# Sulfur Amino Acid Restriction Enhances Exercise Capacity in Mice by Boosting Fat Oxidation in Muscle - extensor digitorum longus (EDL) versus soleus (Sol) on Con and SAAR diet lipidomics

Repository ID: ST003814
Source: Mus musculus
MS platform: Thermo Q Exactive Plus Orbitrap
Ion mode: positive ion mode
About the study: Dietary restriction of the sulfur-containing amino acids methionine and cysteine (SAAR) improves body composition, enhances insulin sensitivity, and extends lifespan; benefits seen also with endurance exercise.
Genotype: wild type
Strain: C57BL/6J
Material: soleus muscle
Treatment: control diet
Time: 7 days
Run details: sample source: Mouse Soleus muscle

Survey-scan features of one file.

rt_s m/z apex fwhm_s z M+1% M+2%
990 538.555 3.3e5 22 - - -
990 630.618 2.5e5 8 - - -
991 962.765 1.6e6 35 1 58 -
991 627.451 4.5e5 10 - - -
993 621.544 2.7e6 11 1 45 -
993 687.629 1.9e6 139 - - -
993 478.316 1.2e6 181 - - -
993 418.258 1.2e6 184 - - -
993 628.601 1.1e6 10 1 50 -
993 658.595 1.1e6 100 1 29 -
993 938.765 1.0e6 22 1 62 24
993 958.733 7.5e5 49 1 69 -
993 903.747 6.8e5 28 - - -
993 644.559 4.7e5 10 - - -
993 659.499 3.8e5 7 - - -
993 529.353 3.6e5 13 - - -
993 265.252 3.5e5 51 - - -
993 679.596 3.2e5 7 - - -
993 418.222 2.8e5 39 - - -
993 866.645 2.7e5 8 - - -
993 712.607 2.5e5 7 - - -
994 758.604 2.5e6 10 1 44 10
994 700.550 2.2e6 10 1 48 -
994 818.663 2.1e6 10 1 60 -
994 918.738 2.0e6 21 1 59 -
994 720.649 1.8e6 8 1 45 -
994 666.602 1.7e6 11 - - -
994 854.706 1.1e6 13 1 52 -
994 725.610 9.1e5 21 1 23 -
994 822.681 8.5e5 22 - - -
994 807.474 5.0e5 10 - - -
994 537.914 4.9e5 167 - - -
994 894.695 3.8e5 10 1 64 -
994 881.683 3.6e5 17 - - -
994 316.320 2.8e5 92 - - -
994 754.430 2.7e5 15 - - -
996 708.612 2.3e6 22 - - -
996 381.299 1.9e6 10 1 21 -
996 800.696 1.8e6 8 1 59 -
996 680.702 8.5e5 8 1 53 -
